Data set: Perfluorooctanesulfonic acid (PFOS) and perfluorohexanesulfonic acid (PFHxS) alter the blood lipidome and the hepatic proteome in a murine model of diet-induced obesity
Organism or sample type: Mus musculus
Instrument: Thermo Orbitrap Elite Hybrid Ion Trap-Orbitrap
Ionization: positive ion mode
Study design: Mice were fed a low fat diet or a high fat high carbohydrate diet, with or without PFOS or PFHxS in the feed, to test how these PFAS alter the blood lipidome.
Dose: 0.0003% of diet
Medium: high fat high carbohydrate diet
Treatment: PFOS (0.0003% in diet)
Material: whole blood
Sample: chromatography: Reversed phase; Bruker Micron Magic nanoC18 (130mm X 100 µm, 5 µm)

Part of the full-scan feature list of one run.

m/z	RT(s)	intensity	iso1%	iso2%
355.531	2382	8.9e2	-	-
707.167	2384	1.0e4	-	-
426.358	2384	1.1e3	-	-
400.342	2384	1.1e3	-	-
367.300	2384	1.1e3	-	-
409.115	2386	6.5e3	-	-
534.969	2386	5.8e3	-	-
851.482	2386	3.1e3	35	-
368.992	2386	2.4e3	-	-
605.135	2386	2.1e3	-	-
895.509	2386	1.6e3	-	-
472.060	2386	1.6e3	-	-
785.412	2386	1.1e3	-	-
532.117	2386	8.9e2	-	-
763.430	2390	8.8e3	38	-
807.457	2390	6.0e3	31	-
565.053	2390	2.7e3	-	-
539.310	2390	1.1e3	-	-
411.111	2390	1.1e3	-	-
363.022	2390	1.1e3	-	-
675.378	2394	1.8e4	36	-
719.404	2394	1.5e4	32	-
857.545	2394	8.9e3	48	-
874.571	2394	5.8e3	51	-
879.527	2394	5.4e3	48	-
901.571	2394	3.9e3	-	-
918.598	2394	3.9e3	-	-
420.992	2394	3.5e3	-	-
473.272	2394	3.1e3	-	-
923.553	2394	3.0e3	-	-
495.285	2394	2.3e3	-	-
736.431	2394	1.8e3	-	-
967.579	2394	1.5e3	-	-
473.303	2394	1.4e3	-	-
517.297	2394	1.4e3	-	-
355.510	2394	1.4e3	-	-
354.628	2394	1.1e3	-	-
769.493	2397	2.0e4	36	-
631.352	2397	1.8e4	31	-
813.519	2397	1.5e4	41	-
791.474	2397	1.1e4	42	-
587.326	2397	1.1e4	34	-
367.992	2397	1.0e4	-	-
786.519	2397	1.0e4	45	-
830.546	2397	9.4e3	45	-
835.501	2397	8.0e3	46	-
543.300	2397	4.8e3	-	-
451.258	2397	2.1e3	-	-
499.274	2397	1.8e3	-	-
609.307	2397	1.7e3	-	-
443.104	2397	1.7e3	-	-
410.115	2397	1.4e3	-	-
354.807	2397	1.2e3	-	-
640.071	2397	1.2e3	-	-
460.987	2397	1.1e3	-	-
725.467	2402	2.1e4	38	10
747.448	2402	1.5e4	36	9
681.440	2402	1.5e4	36	-
703.422	2402	1.5e4	37	-
742.493	2402	1.0e4	33	-
637.414	2402	6.8e3	36	-
698.467	2402	6.2e3	37	-
654.440	2402	3.0e3	-	-
374.102	2402	2.2e3	-	-
679.409	2402	1.7e3	-	-
635.384	2402	1.7e3	-	-
782.994	2402	1.7e3	-	-
659.396	2406	1.4e4	34	-
615.370	2406	7.9e3	26	-
795.506	2406	4.6e3	-	-
571.343	2406	4.4e3	-	-
593.388	2406	3.3e3	-	-
402.358	2406	2.6e3	-	-
640.630	2406	2.4e3	-	-
783.185	2406	2.3e3	-	-
591.357	2406	2.1e3	-	-
1004.243	2406	2.0e3	-	-
751.480	2411	6.7e3	43	-
729.498	2411	5.5e3	-	-
746.524	2411	3.8e3	-	-
773.524	2411	3.6e3	-	-
725.162	2411	2.3e3	-	-
354.337	2411	1.3e3	-	-
419.038	2411	1.1e3	-	-
707.453	2416	1.0e4	39	-
685.471	2416	5.3e3	47	-
702.498	2416	4.8e3	-	-
667.174	2416	4.5e3	57	-
471.096	2416	2.5e3	-	-
652.144	2416	2.4e3	-	-
999.288	2416	2.3e3	-	-
677.394	2416	1.2e3	-	-
727.161	2416	1.0e3	-	-
663.427	2418	1.3e4	34	-
641.445	2418	5.0e3	-	-
401.021	2418	4.4e3	-	-
658.472	2418	4.2e3	-	-
597.419	2418	3.0e3	-	-
531.385	2418	1.0e3	-	-
575.375	2421	1.3e4	27	-
